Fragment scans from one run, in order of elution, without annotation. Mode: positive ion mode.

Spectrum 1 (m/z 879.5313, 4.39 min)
strong (>30%): 353.247 389.268 407.278
medium (5-30%): 169.101 243.137 245.153 307.244 335.240 354.252 357.278 371.257 390.271 405.263 408.284 664.361 673.344 674.349
weak (<5%): 131.085 304.267 355.256

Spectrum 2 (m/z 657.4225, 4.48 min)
strong (>30%): 165.090
medium (5-30%): 166.094 204.094 205.121 427.360 428.361 445.365 655.371
weak (<5%): 177.122 655.304

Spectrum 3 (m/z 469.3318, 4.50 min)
strong (>30%): 431.299 467.215 469.333
medium (5-30%): 83.047 119.085 121.098 123.115 126.017 133.100 135.116 149.133 151.107 152.081 159.117 173.134 174.115 175.147 184.119 187.145 194.154 199.150 203.141 213.158 215.178 233.154 339.261 357.273 389.320 397.309 405.313 407.329 425.301 430.299 451.313 452.330 467.344

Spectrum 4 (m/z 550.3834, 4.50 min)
strong (>30%): 497.334 550.386
medium (5-30%): 133.084 147.114 157.104 159.074 161.131 177.124 191.108 191.139 199.131 211.148 229.156 229.188 259.083 337.231 339.268 340.278 397.184 413.238 414.881 427.187 431.252 471.359 489.371 498.336 499.349 511.198 515.362 529.219 532.377 533.376 547.319 547.363 548.227 548.376

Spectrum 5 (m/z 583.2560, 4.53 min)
strong (>30%): 297.123 583.257
medium (5-30%): 223.123 225.102 227.118 238.106 269.131 298.128
weak (<5%): 80.055 159.114 189.101 251.115 253.135 270.125 297.080 299.136 356.214 452.212 465.239 466.328 470.267 525.266 526.262 566.376 580.338 581.328

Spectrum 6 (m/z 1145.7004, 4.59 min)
strong (>30%): 253.195 593.370 739.425 740.431
medium (5-30%): 254.198 271.206 371.259 395.290 575.356 579.314 594.377 721.416 722.425 741.432
weak (<5%): 149.097 355.259 372.256 431.316 433.259 553.338 723.423

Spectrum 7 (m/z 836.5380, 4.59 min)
strong (>30%): 371.257 424.305 429.261
medium (5-30%): 353.248 354.251 355.261 372.260 373.269 425.309 426.315 430.265
weak (<5%): 335.236 356.266 431.268

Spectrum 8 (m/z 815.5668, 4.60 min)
strong (>30%): 355.263 371.258 373.273
medium (5-30%): 245.153 335.236 353.248 354.250 356.266 372.261 374.276 389.267 797.558 813.553 815.567
weak (<5%): 213.163 391.285

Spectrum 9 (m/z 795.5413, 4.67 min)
strong (>30%): 147.079 173.095 369.242 370.245 387.252
medium (5-30%): 148.083 159.079 161.095 174.100 195.137 209.154 333.220 351.231 385.238 388.255
weak (<5%): 171.080

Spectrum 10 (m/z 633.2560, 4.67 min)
strong (>30%): 299.138 633.256
medium (5-30%): 225.101 255.112 300.142 355.262 356.267 373.275 411.225 427.153 429.164 429.227 447.242 465.248
weak (<5%): 168.076 177.105 185.129 190.087 226.107 229.095 253.129 256.118 273.124 288.139 301.124 306.280 326.126 327.134 328.138 337.249 374.270 399.164 437.271 448.245 623.407 623.918

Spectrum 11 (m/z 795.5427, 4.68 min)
strong (>30%): 147.079 173.096 369.242 387.252
medium (5-30%): 148.083 161.095 174.099 187.111 195.137 209.153 333.220 351.231 370.244 388.256
weak (<5%): 159.080 171.080 352.234 371.249 385.236

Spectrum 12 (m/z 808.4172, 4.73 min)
strong (>30%): 297.122 583.255 584.258
medium (5-30%): 298.126 583.755 585.261
weak (<5%): 299.136

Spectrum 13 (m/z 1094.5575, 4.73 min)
strong (>30%): 134.059 152.069 583.255 1094.555
medium (5-30%): 115.037 133.047 145.047 297.122 414.299 433.322 451.320 469.328 584.255 638.405
weak (<5%): 97.025 153.075 231.132 259.078 260.076 266.102 415.310 428.153 432.207 473.320 487.342 585.259 590.206 620.399 639.403 932.503

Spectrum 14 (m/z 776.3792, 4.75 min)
strong (>30%): 297.123 387.252 583.256 584.258
medium (5-30%): 147.080 173.095 298.126 311.201 369.241 370.246 388.257 583.754 585.260

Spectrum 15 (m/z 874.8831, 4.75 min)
strong (>30%): 297.123 583.255
medium (5-30%): 298.125 299.135 414.305 584.257 585.261

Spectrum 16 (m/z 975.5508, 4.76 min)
strong (>30%): 583.256 584.258
medium (5-30%): 297.123 298.127 583.760 585.263

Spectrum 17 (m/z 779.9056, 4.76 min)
strong (>30%): 297.123 583.255 584.258
medium (5-30%): 298.127 369.241 387.252 583.758 585.260
weak (<5%): 388.256

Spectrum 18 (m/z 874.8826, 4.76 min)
strong (>30%): 297.123 583.255 584.258
medium (5-30%): 298.125 585.258

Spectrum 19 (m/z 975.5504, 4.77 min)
strong (>30%): 583.255 584.259
medium (5-30%): 297.122 298.126 583.760 585.262

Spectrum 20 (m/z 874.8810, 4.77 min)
strong (>30%): 297.123 583.257 584.258
medium (5-30%): 298.126 585.263
weak (<5%): 269.129

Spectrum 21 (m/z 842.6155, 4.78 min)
strong (>30%): 414.300 450.322 451.324
medium (5-30%): 321.257 339.268 415.303 432.311 433.315 583.257
weak (<5%): 452.327

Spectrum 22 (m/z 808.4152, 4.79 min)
strong (>30%): 297.123 583.256 584.258
medium (5-30%): 298.127 583.759 585.264

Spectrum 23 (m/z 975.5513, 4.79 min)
strong (>30%): 297.123 583.256 584.258
medium (5-30%): 298.126 583.759 585.262

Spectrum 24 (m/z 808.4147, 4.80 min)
strong (>30%): 297.122 583.255 584.259
medium (5-30%): 298.126 583.758 585.265

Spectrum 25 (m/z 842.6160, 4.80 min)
strong (>30%): 414.300 415.305 450.320
medium (5-30%): 297.123 321.257 339.267 416.308 432.310 433.313 451.325 583.253 584.260
weak (<5%): 135.115 583.754

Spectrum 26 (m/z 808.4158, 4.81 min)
strong (>30%): 297.122 583.255 584.259
medium (5-30%): 298.125 414.298 583.756 585.264

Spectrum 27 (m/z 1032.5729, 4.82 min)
strong (>30%): 583.255 584.257
medium (5-30%): 297.123 298.127 583.757 585.262

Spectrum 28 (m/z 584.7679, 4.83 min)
strong (>30%): 297.123 583.256
medium (5-30%): 269.129 298.125 299.137

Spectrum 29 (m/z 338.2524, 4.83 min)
strong (>30%): 171.136 336.249
medium (5-30%): 172.140 229.186 318.247 319.247 338.257

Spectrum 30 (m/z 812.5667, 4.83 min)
strong (>30%): 297.122 583.255 584.262
medium (5-30%): 298.122 299.134 414.298 415.307 432.314 450.324 583.755 584.759 585.264
weak (<5%): 321.256

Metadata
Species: Homo sapiens
MS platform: maXis impact HD
Sample: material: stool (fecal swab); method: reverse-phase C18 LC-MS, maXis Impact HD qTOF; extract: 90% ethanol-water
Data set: American Gut Phase 1 - Metabolomics
Accession: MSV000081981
